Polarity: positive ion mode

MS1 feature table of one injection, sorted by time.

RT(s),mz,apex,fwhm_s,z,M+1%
269,222.061,3.5e1,3,-,-
269,826.308,3.5e1,4,-,-
271,186.963,7.9e1,5,-,-
271,181.123,3.9e1,5,-,-
272,163.132,1.2e2,3,-,-
272,356.229,4.7e1,3,-,-
272,701.051,4.0e1,4,-,-
273,601.156,1.3e2,4,-,-
273,918.130,1.3e2,3,-,-
273,1064.189,1.2e2,3,1,93
273,921.143,1.0e2,3,-,-
273,725.225,9.0e1,2,-,-
273,1794.416,8.3e1,3,1,79
273,923.141,8.1e1,3,1,50
273,715.122,5.0e1,3,-,-
273,705.055,5.0e1,4,-,-
273,1285.217,3.9e1,3,-,-
273,706.054,3.8e1,4,-,-
273,632.084,1.2e2,4,1,47
273,694.130,1.1e2,5,1,33
273,1210.254,1.1e2,4,-,-
273,1158.347,5.0e1,3,-,-
273,646.093,4.7e1,3,-,-
273,704.059,4.4e1,5,-,-
274,548.071,4.4e1,6,-,-
275,130.967,4.8e1,6,-,-
276,520.193,8.5e1,3,-,-
276,387.199,4.7e1,4,-,-
277,341.142,3.3e1,4,-,-
278,219.103,1.2e2,4,-,-
278,545.195,3.3e1,3,-,-
278,128.951,5.1e1,9,-,-
279,593.082,3.2e1,4,-,-
279,784.315,1.0e2,5,-,-
279,385.128,6.0e1,2,-,-
279,297.083,3.8e1,22,-,-
280,799.308,3.7e1,3,1,44
280,413.035,3.6e1,2,-,-
280,139.990,3.8e1,15,-,-
281,140.953,8.3e1,33,-,-
281,322.990,3.4e1,4,-,-
282,138.979,8.6e1,35,-,-
282,186.957,6.8e1,3,-,-
282,140.996,4.3e1,14,-,-
282,130.065,4.1e1,4,-,-
282,397.162,5.0e1,5,-,-
282,306.098,3.5e1,3,-,-
282,310.091,3.5e1,3,-,-
284,117.961,1.0e2,87,-,-
284,130.968,4.3e1,11,-,-
284,773.081,4.8e1,4,-,-
284,344.995,4.2e1,3,-,-
284,305.973,3.8e1,4,-,-
284,561.069,3.7e1,5,-,-
285,369.189,1.2e2,2,-,-
285,177.054,9.5e1,12,1,20
285,207.139,8.8e1,3,-,-
285,471.128,8.7e1,4,1,28
285,325.108,8.7e1,9,-,-
285,337.104,4.2e1,7,-,-
285,179.068,3.4e1,4,-,-
285,489.135,1.2e2,4,-,-
285,373.131,7.6e1,6,-,-
286,145.956,6.2e1,8,-,-
286,297.084,3.7e1,9,-,-
287,154.966,6.0e1,9,-,-
287,182.963,5.0e1,16,-,-
287,322.994,4.4e1,3,-,-
287,186.966,7.8e1,4,-,-
287,178.991,4.1e1,24,-,-
288,101.508,5.3e1,86,-,-
288,125.965,4.6e1,28,-,-
289,434.085,3.4e1,4,-,-
289,426.161,1.0e2,3,-,-
289,465.053,9.1e1,3,-,-
289,529.127,7.3e1,3,-,-
289,439.036,7.2e1,5,-,-
289,904.143,7.0e1,4,-,-
289,512.201,6.1e1,3,-,-
289,745.143,4.1e1,5,-,-
289,458.111,3.7e1,5,-,-
290,771.103,1.1e2,4,1,46
290,327.072,9.8e1,8,-,-
290,601.064,9.1e1,3,1,35
290,1421.235,7.2e1,3,-,-
290,1145.202,7.0e1,4,-,-
290,987.194,6.8e1,4,-,-
290,605.059,6.7e1,4,-,-
290,147.045,6.5e1,3,-,-
290,347.100,5.2e1,4,-,-
290,790.134,4.5e1,4,-,-
290,1049.203,4.4e1,3,2,70
290,382.114,4.3e1,3,-,-
290,1201.093,4.2e1,3,-,-
290,1106.161,4.1e1,3,-,-
290,443.017,3.5e1,3,-,-
290,517.129,1.4e2,4,-,-
290,383.110,1.4e2,3,-,-
290,1074.160,1.4e2,3,-,-
290,357.079,1.3e2,3,-,-
290,364.071,1.2e2,4,-,-
290,663.122,1.0e2,4,-,-
290,545.128,9.8e1,3,-,-
290,621.080,8.6e1,4,-,-
290,665.132,8.3e1,5,-,-
290,700.134,8.0e1,3,2,66
290,531.108,7.9e1,2,-,-
290,1021.238,7.9e1,3,-,-
290,664.127,7.8e1,4,-,-
290,619.074,7.7e1,4,-,-
290,1061.145,7.6e1,4,-,-
290,176.044,7.2e1,5,-,-
290,331.114,7.2e1,3,-,-
290,687.171,5.7e1,3,-,-
290,223.066,5.2e1,2,-,-
290,369.101,5.0e1,2,-,-
290,1361.327,4.9e1,2,-,-
290,1045.201,4.9e1,6,-,-
290,1473.163,4.6e1,5,-,-
290,623.071,4.3e1,4,-,-
290,297.077,4.2e1,3,-,-
290,1062.135,3.7e1,2,-,-
290,533.136,3.7e1,4,-,-
290,1414.246,3.6e1,4,-,-
290,1131.108,3.5e1,4,-,-
290,1422.262,3.4e1,3,-,-
291,527.099,1.3e2,3,-,-
291,633.111,1.3e2,3,1,33
291,698.197,1.2e2,4,-,-
291,356.073,1.1e2,4,-,-
291,776.092,1.0e2,4,1,57
291,392.047,9.3e1,5,-,-
291,789.118,8.4e1,3,-,-
291,721.070,6.8e1,4,-,-
291,147.934,5.9e1,39,-,-
291,415.017,4.3e1,6,-,-
291,1048.190,4.1e1,3,-,-
292,392.041,1.1e2,6,-,-
292,350.118,1.0e2,4,-,-
292,398.022,7.4e1,4,-,-
292,351.018,4.2e1,6,-,-
292,531.023,4.0e1,4,-,-
292,251.188,3.9e1,4,-,-
292,350.000,3.5e1,5,-,-
292,365.170,1.1e2,4,-,-
292,763.159,1.0e2,4,-,-
292,766.122,7.2e1,2,-,-
292,469.180,5.5e1,3,-,-
292,765.161,5.0e1,4,-,-
293,233.971,8.9e1,10,-,-
293,389.140,7.5e1,3,-,-
293,871.323,6.1e1,5,-,-
293,251.183,4.9e1,3,-,-
293,140.992,3.5e1,5,-,-
293,184.985,6.5e1,6,-,-
293,186.963,4.6e1,6,-,-
293,229.974,4.2e1,6,-,-
293,975.171,4.1e1,3,-,-
294,342.085,7.9e1,5,-,-
294,619.277,4.9e1,4,-,-
294,467.969,4.2e1,3,-,-
294,791.011,3.9e1,3,-,-
295,748.096,1.3e2,9,-,-
295,721.058,1.3e2,2,1,55
295,207.476,1.2e2,2,-,-
295,733.092,1.1e2,4,-,-
295,769.075,1.1e2,3,-,-
295,860.994,1.1e2,4,-,-
295,862.972,9.7e1,3,1,70
295,373.079,9.1e1,3,-,-
295,743.083,8.8e1,4,1,42
295,327.068,8.2e1,3,-,-
295,359.119,7.6e1,3,-,-
295,861.984,7.5e1,5,-,-
295,372.121,6.6e1,4,-,-
295,1131.086,6.2e1,4,1,69
295,527.106,6.1e1,3,-,-
295,687.130,5.8e1,3,-,-
295,775.058,5.7e1,3,-,-
295,858.969,4.8e1,3,-,-
295,717.127,4.6e1,6,-,-
295,753.068,4.4e1,7,-,-
295,724.057,4.4e1,3,-,-
295,464.973,3.5e1,5,-,-
295,794.991,3.4e1,3,-,-
295,209.075,1.2e2,5,-,-
295,431.023,9.0e1,4,-,-
295,401.002,8.3e1,5,-,-
295,465.967,4.4e1,5,-,-
295,600.056,4.4e1,6,-,-
295,933.168,4.4e1,3,-,-
295,297.080,3.7e1,6,-,-
295,1128.098,3.5e1,3,1,100
296,352.117,1.3e2,3,-,-
296,180.033,9.5e1,3,-,-
296,179.040,8.2e1,3,-,-
296,119.052,6.9e1,5,-,-
297,572.029,8.6e1,3,-,-
297,571.033,7.7e1,4,-,-
297,279.958,7.4e1,2,-,-
